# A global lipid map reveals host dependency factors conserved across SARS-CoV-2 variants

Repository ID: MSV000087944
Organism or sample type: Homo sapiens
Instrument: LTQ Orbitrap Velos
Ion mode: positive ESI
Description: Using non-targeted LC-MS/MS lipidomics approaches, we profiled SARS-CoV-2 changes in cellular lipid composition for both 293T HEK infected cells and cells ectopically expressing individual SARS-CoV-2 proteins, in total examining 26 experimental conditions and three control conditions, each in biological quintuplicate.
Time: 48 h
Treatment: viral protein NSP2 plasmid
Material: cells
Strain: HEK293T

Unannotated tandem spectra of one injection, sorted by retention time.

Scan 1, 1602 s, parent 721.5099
161.151:11 183.989:70 324.266:12 338.411:48 342.348:15 352.406:26 356.353:52 364.374:27 366.424:28 382.462:21 386.712:11 397.381:31 408.452:11 437.212:25 448.991:14 481.326:13 504.504:11 563.621:24 571.464:11 581.591:31 597.529:26 601.571:15 633.594:12 636.346:15 639.440:14 653.147:20 658.661:12 660.768:22 661.603:96 662.895:29 663.627:47 685.781:15 699.966:17 702.833:100 703.637:66 704.554:29

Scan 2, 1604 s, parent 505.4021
109.135:5 123.056:7 165.017:5 193.175:5 219.065:4 221.009:4 252.977:43 267.080:7 281.186:4 283.212:9 289.286:4 293.118:7 317.923:4 319.195:4 349.337:6 355.723:6 357.159:4 378.236:5 379.984:9 387.266:5 388.373:6 416.915:17 423.103:21 431.346:8 433.289:5 437.199:22 442.391:5 445.424:30 447.099:38 461.367:8 469.545:6 477.543:5 486.426:13 487.446:100 488.386:19 497.016:11

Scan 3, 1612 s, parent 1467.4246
589.270:1 601.809:15 847.346:4 848.350:5 849.594:3 859.645:5 864.614:6 873.606:6 875.530:9 877.722:9 878.733:8 891.457:9 903.549:6 929.597:6 959.585:10 1060.614:2 1186.171:3 1186.792:5 1191.042:6 1324.047:9 1402.501:8 1404.394:9 1407.459:5 1408.925:8 1418.961:8 1425.943:5 1467.408:100

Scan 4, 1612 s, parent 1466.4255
599.127:7 617.575:64 863.629:38 874.943:13 877.677:29 1136.936:36 1161.611:8 1320.337:42 1404.410:70 1407.459:85 1408.313:100 1412.754:12 1427.913:66 1429.854:16 1439.961:27 1447.230:18 1448.270:49 1451.206:57

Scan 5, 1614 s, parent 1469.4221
589.469:2 849.375:3 863.178:17 866.742:16 869.482:17 873.533:6 875.463:40 876.412:33 877.500:60 903.813:16 910.887:14 994.000:25 1165.858:33 1213.973:100 1215.741:44 1354.269:2 1380.960:13 1397.781:8 1401.957:8 1405.544:16 1409.585:16 1410.921:6 1413.808:12 1428.960:12 1434.974:8 1451.018:33

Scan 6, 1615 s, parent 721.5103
183.976:59 356.277:12 358.341:19 364.417:17 365.412:39 366.121:31 397.254:39 524.380:17 531.196:24 533.535:17 571.154:25 572.300:16 579.807:12 580.459:19 581.515:43 595.402:32 597.626:24 601.557:19 605.423:17 609.375:11 623.609:28 633.355:13 634.640:13 635.996:20 638.687:18 639.614:52 653.274:20 659.597:16 660.851:69 661.632:34 663.469:42 665.439:11 685.679:21 702.701:75 703.675:100 704.758:18

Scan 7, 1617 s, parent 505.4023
179.170:5 252.155:6 253.061:28 269.091:4 283.218:4 295.142:7 297.112:4 301.162:5 323.320:6 341.375:7 355.196:5 361.430:10 364.448:5 375.342:4 387.224:6 393.320:7 405.290:4 416.060:4 417.188:5 418.797:7 420.315:6 421.128:6 423.144:18 433.141:4 437.006:22 445.413:18 447.405:19 448.467:6 459.374:5 461.460:9 463.336:9 469.435:5 487.440:100 488.464:15 495.546:5 497.237:26

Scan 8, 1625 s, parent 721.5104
184.061:78 312.365:18 363.304:12 379.423:15 382.461:11 397.362:32 437.235:16 438.407:12 464.510:15 469.357:16 511.419:11 537.681:12 567.595:12 575.588:12 580.412:23 581.364:11 595.547:44 597.651:22 636.399:13 638.747:13 639.567:100 653.413:15 660.690:59 661.620:25 663.611:53 664.735:11 665.667:21 672.605:16 680.275:12 684.099:30 685.733:13 689.521:20 702.312:18 703.055:34 703.871:71 704.736:11

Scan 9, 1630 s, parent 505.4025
193.195:9 252.968:50 283.225:9 297.286:5 315.376:5 321.150:5 329.354:5 333.380:11 341.208:7 343.072:6 356.047:6 357.317:10 368.417:5 370.380:11 377.389:9 378.407:7 389.263:12 391.367:8 416.153:5 417.333:13 420.251:12 423.260:27 429.445:5 431.481:17 434.463:7 437.293:15 445.502:16 447.394:40 448.303:8 449.324:5 463.567:5 469.900:6 486.458:15 487.509:100 488.674:58 496.892:17

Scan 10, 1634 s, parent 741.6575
237.169:8 328.358:7 369.253:7 409.312:6 429.246:6 459.410:6 463.385:10 467.514:17 468.455:23 473.504:9 475.460:8 485.535:9 495.555:14 496.598:14 502.502:6 523.563:7 524.837:7 537.291:9 553.403:11 558.483:9 565.578:5 583.564:6 600.375:15 657.636:7 659.365:13 673.398:7 680.028:6 681.885:27 682.833:31 683.547:24 697.527:10 698.549:15 699.662:8 722.836:18 723.794:100 724.675:43

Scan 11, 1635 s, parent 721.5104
184.074:89 338.388:13 366.416:13 382.692:20 397.369:31 427.273:12 437.277:31 447.319:13 465.227:11 506.551:15 523.646:21 581.576:44 595.484:33 597.594:48 601.516:14 602.973:15 605.339:15 623.459:16 636.251:15 639.540:57 646.771:13 653.422:18 655.291:16 659.616:18 660.843:35 661.647:71 663.035:33 663.667:49 676.786:13 679.030:13 685.404:27 686.123:13 696.012:14 702.776:100 703.591:58 704.578:27

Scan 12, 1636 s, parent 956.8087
405.294:2 478.434:3 496.512:3 522.321:1 600.571:1 601.575:2 605.683:3 657.427:13 658.613:17 674.614:2 686.613:2 692.787:2 696.837:1 700.504:5 701.672:3 718.708:11 731.798:2 746.637:1 773.911:3 781.970:2 812.462:2 824.652:3 850.828:2 867.353:1 871.289:3 874.551:3 882.943:2 896.867:5 898.584:4 910.829:3 921.028:3 926.422:2 937.724:3 939.030:7 939.947:2 956.806:100

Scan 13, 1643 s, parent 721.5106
184.083:47 280.163:6 300.303:6 338.332:7 340.353:7 341.153:12 356.986:6 364.393:20 366.422:14 367.435:7 369.336:6 382.425:12 397.385:23 437.299:24 447.711:7 453.386:16 454.435:18 481.363:6 492.712:8 493.399:7 580.547:10 595.796:8 597.672:15 603.168:15 633.466:14 636.590:6 638.884:21 656.769:6 661.617:24 663.330:28 664.114:8 685.746:6 693.408:6 702.542:31 703.716:100 704.481:14

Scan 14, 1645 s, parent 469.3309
171.088:1 184.998:2 189.079:1 210.115:1 213.183:1 229.255:1 265.110:2 283.186:3 293.184:2 319.208:1 323.332:1 329.197:100 331.107:1 333.103:2 337.333:1 343.324:4 362.132:2 370.443:2 381.306:1 384.318:3 387.318:9 395.413:4 401.038:2 408.339:1 409.186:4 410.658:3 411.365:8 426.686:2 427.334:1 450.351:3 451.502:12 452.422:6 456.013:1 460.928:1

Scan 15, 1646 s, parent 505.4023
253.071:30 255.222:5 267.087:6 282.075:6 292.350:9 293.221:5 307.141:6 321.282:8 329.228:6 336.270:8 341.045:8 351.168:8 355.184:5 357.228:5 379.321:7 389.254:6 406.371:7 415.314:7 416.507:8 417.293:5 418.159:6 421.124:13 423.147:14 433.191:22 435.090:14 437.311:9 445.153:32 447.325:31 463.233:10 475.447:5 477.147:5 478.393:6 487.383:100 488.527:55 496.812:23 497.732:8

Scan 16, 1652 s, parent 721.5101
184.063:72 185.111:13 297.303:9 310.151:9 324.278:7 365.395:59 382.338:100 383.441:30 394.819:9 397.401:22 424.232:8 442.520:8 487.217:7 533.488:14 574.841:9 577.792:8 581.657:15 597.617:17 623.562:19 633.861:9 634.869:19 635.720:27 638.958:29 639.733:16 657.212:8 659.756:8 660.876:59 661.800:57 663.084:13 663.808:53 685.583:9 686.767:15 702.725:47 703.731:46 704.416:12 712.745:10

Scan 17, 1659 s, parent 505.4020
123.092:10 125.067:8 151.128:12 153.101:7 165.121:8 167.105:13 191.168:8 253.035:64 266.998:6 269.040:8 281.195:12 283.074:18 284.073:7 319.249:8 341.855:8 361.437:8 362.436:12 377.221:8 403.355:6 420.798:7 423.137:24 431.421:11 432.422:12 433.515:10 436.944:9 445.389:31 446.337:8 447.229:36 450.283:12 459.365:13 473.316:8 486.781:30 487.520:100 488.510:34 496.126:7 496.930:9

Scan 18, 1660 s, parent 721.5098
184.076:100 338.318:29 357.265:13 363.419:20 365.392:29 382.385:68 397.368:75 411.198:16 437.195:18 457.663:13 531.505:12 533.407:27 539.408:12 546.535:18 549.717:12 551.688:13 557.432:21 580.887:36 581.719:41 593.246:15 597.585:40 633.268:37 635.349:18 636.307:69 638.977:30 639.677:34 643.535:12 651.663:12 660.559:48 661.600:64 662.973:31 663.639:34 685.761:22 702.932:84 703.641:67 704.570:52

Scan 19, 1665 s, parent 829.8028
523.849:89 524.620:33 569.640:10 570.294:57 571.219:100 572.091:34 812.743:15 813.798:2

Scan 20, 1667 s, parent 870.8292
350.957:9 450.495:27 483.390:8 516.675:20 557.122:31 600.634:50 603.706:100 605.223:18 613.753:10 615.894:50 619.903:8 632.714:5 718.275:11 720.574:38 729.751:17 731.015:84 788.419:20 810.552:24 812.746:42 825.280:72 835.866:48 843.236:25 852.101:26 853.803:37

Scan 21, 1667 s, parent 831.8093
95.086:4 97.102:1 109.102:2 111.117:1 121.102:1 123.117:2 135.117:1 137.133:1 225.222:6 226.226:6 272.298:4 273.302:5 299.260:2 300.262:1 523.474:11 524.478:36 525.481:31 570.550:22 571.553:83 572.556:100

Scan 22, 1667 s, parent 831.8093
523.472:9 524.493:25 525.495:21 570.560:36 571.591:100 572.554:96 573.292:3 575.533:1 813.892:3 814.810:9

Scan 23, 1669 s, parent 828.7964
523.594:16 545.597:8 546.606:3 549.620:2 569.890:100 571.559:16 572.583:6 573.572:4 574.604:2 577.629:1 599.600:10 600.614:4 811.761:2

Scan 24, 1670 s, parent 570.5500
121.056:4 123.146:5 125.119:2 135.047:11 137.057:5 143.134:1 149.073:7 150.188:1 151.092:4 153.134:2 158.153:3 163.100:2 172.170:4 186.165:1 198.232:1 207.143:5 225.142:51 226.164:1 254.249:22 271.336:8 272.273:100 283.326:2 299.244:12 310.332:2 328.312:13 495.795:1 496.518:9 514.521:2

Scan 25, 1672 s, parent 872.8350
233.283:7 259.182:5 269.206:6 278.973:8 287.240:9 549.809:21 551.581:100 573.567:21 575.548:40 577.505:12 579.614:7 591.357:9 594.215:8 598.970:10 599.602:42 601.575:10 603.393:9 605.542:30 613.898:16 615.759:11 616.843:14 617.943:6 630.684:15 687.627:7 699.488:9 755.486:6 756.781:6 787.451:6 801.052:6 812.873:36 815.207:12 836.045:9 854.295:5 854.982:34 855.681:75 856.633:6

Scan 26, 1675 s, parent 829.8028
523.520:15 524.516:22 570.598:54 571.603:100 572.527:2 573.621:3 574.503:1 813.130:1 813.844:5

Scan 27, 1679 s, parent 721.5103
162.048:4 184.083:28 185.096:4 338.299:9 339.325:7 351.154:100 352.223:100 353.369:15 360.366:4 365.352:9 366.405:12 397.320:18 407.351:4 413.425:5 437.217:5 443.414:5 475.534:4 518.517:6 521.464:5 549.391:4 571.265:5 595.374:8 595.975:4 597.567:8 603.331:6 639.317:15 660.664:9 661.605:24 662.737:9 663.471:26 675.431:6 685.549:9 690.779:6 702.589:17 703.490:42 704.472:12

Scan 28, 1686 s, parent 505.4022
123.098:5 137.101:9 177.228:7 249.284:8 253.054:20 261.260:5 283.096:10 305.665:5 307.354:4 321.205:4 329.246:9 355.218:5 365.361:4 370.756:5 378.429:4 387.208:9 389.173:4 403.068:6 407.477:6 420.446:7 423.235:10 427.463:4 431.415:4 433.475:15 434.520:4 444.665:5 447.380:12 449.302:6 457.395:5 460.382:4 461.407:9 470.191:10 486.536:11 487.509:100 488.527:32 496.901:19

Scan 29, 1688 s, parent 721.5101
184.163:34 283.161:9 291.286:12 293.102:9 319.063:7 320.370:7 351.320:83 352.395:100 353.300:25 366.446:7 382.343:7 397.375:43 415.357:7 465.480:13 562.552:12 595.129:9 597.795:16 604.692:7 605.499:10 606.410:10 613.610:11 619.376:7 622.565:7 632.420:8 633.553:9 635.429:10 636.466:15 639.747:23 647.420:7 661.409:40 663.352:44 664.022:8 675.485:18 677.762:10 702.793:19 703.622:57

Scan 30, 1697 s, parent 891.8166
268.301:5 338.307:12 341.354:100 592.541:2 605.601:67

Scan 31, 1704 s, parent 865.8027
341.327:6 537.656:2 538.589:3 549.545:1 550.554:2 552.595:1 563.567:6 564.583:10 565.576:45 566.554:100 577.548:41 578.552:85 579.571:8 591.564:41 592.561:83 593.636:2 594.576:4 605.597:3 606.537:7 619.627:1 620.714:2 783.499:1 847.953:2 848.899:12

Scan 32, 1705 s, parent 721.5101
184.080:100 186.077:12 353.204:57 364.682:20 396.687:15 397.349:55 437.346:18 451.269:19 464.297:12 465.367:16 466.143:15 516.796:15 527.381:11 535.098:16 559.200:11 574.398:16 577.236:11 580.570:11 581.483:12 589.586:30 597.501:22 601.567:23 623.541:16 636.594:15 638.688:15 639.457:17 653.771:11 660.821:27 661.593:22 663.484:45 677.479:12 683.606:18 684.989:17 685.646:19 702.696:14 703.800:91

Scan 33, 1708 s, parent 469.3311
170.916:5 178.158:1 198.108:1 200.760:1 226.017:1 230.196:2 295.167:2 311.140:1 314.327:2 329.182:100 337.313:1 343.237:2 351.199:2 367.037:2 368.081:1 373.347:2 384.085:4 386.457:1 387.218:11 393.830:1 398.330:2 405.316:1 406.451:2 408.443:3 409.330:4 411.244:14 412.493:2 423.227:1 427.014:2 451.338:10 452.381:6 460.822:1

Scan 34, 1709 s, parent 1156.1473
268.317:6 338.337:17 587.669:2 605.454:60 606.108:100 606.798:2 1138.068:13

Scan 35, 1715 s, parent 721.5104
184.093:98 338.328:37 352.357:23 364.396:22 377.936:21 382.393:21 397.380:77 410.919:14 415.134:18 437.478:13 438.131:15 483.524:13 517.302:13 539.619:18 562.647:13 574.551:15 578.608:15 581.536:14 587.400:16 589.672:50 590.539:17 595.284:26 605.263:18 620.825:15 623.470:18 635.873:19 638.923:36 645.594:27 646.740:18 660.705:19 661.737:69 663.740:71 675.491:21 702.735:100 703.833:29 704.751:19

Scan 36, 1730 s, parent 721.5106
184.019:57 312.365:12 336.069:18 365.446:17 397.313:85 437.125:11 451.459:15 464.260:13 465.201:17 467.165:19 509.024:13 527.022:14 531.431:13 543.764:15 561.374:16 581.348:13 589.337:15 593.415:14 597.597:21 603.336:16 605.243:15 633.434:13 635.916:49 636.524:12 639.497:29 649.609:19 660.488:27 661.571:25 663.436:87 665.876:19 669.521:13 676.737:16 702.743:83 703.590:100 704.667:24 713.035:31

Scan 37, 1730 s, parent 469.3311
170.942:3 241.059:1 247.155:1 249.137:1 253.116:1 279.097:1 283.247:2 309.386:1 327.294:2 329.182:100 360.382:2 363.298:1 377.315:1 381.229:3 384.158:3 385.351:2 387.206:11 392.395:1 393.427:1 401.136:1 407.391:1 408.328:3 409.323:2 410.273:2 411.359:12 422.317:1 423.037:1 424.501:2 427.306:1 451.310:11 452.419:6 460.756:1

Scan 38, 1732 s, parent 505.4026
220.960:7 221.841:8 224.922:8 252.996:33 277.011:6 281.243:7 283.202:11 305.200:11 321.009:9 322.200:6 335.221:10 341.233:6 355.256:6 356.081:11 377.140:6 389.242:6 417.238:18 420.095:12 421.394:7 423.006:7 429.280:7 431.126:10 432.374:6 434.494:7 437.116:10 441.683:9 444.462:12 445.447:42 446.369:6 447.372:21 449.406:6 471.496:16 486.668:29 487.531:100 488.399:25 496.799:28

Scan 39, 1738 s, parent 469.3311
201.083:2 213.136:1 235.169:1 240.874:1 269.052:1 271.215:1 293.317:1 305.113:1 313.284:2 327.333:2 329.181:100 329.806:4 343.264:3 351.131:1 368.426:1 369.318:3 381.357:3 384.289:2 387.219:9 401.209:2 409.232:2 411.415:10 426.988:2 434.523:2 438.423:2 451.443:9 452.360:7 455.928:1 461.105:2

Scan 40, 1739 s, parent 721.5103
184.064:61 329.335:32 338.395:14 353.096:11 366.450:27 372.196:17 382.468:15 397.301:73 425.291:11 447.182:11 457.464:22 465.295:18 477.485:12 533.495:30 574.499:13 578.562:12 589.871:17 593.280:11 595.398:23 605.169:14 609.562:16 631.808:11 633.473:11 634.606:16 639.457:41 660.668:39 661.437:14 662.782:34 663.555:75 667.090:11 675.523:20 679.057:12 684.082:13 685.677:16 702.781:54 703.789:100
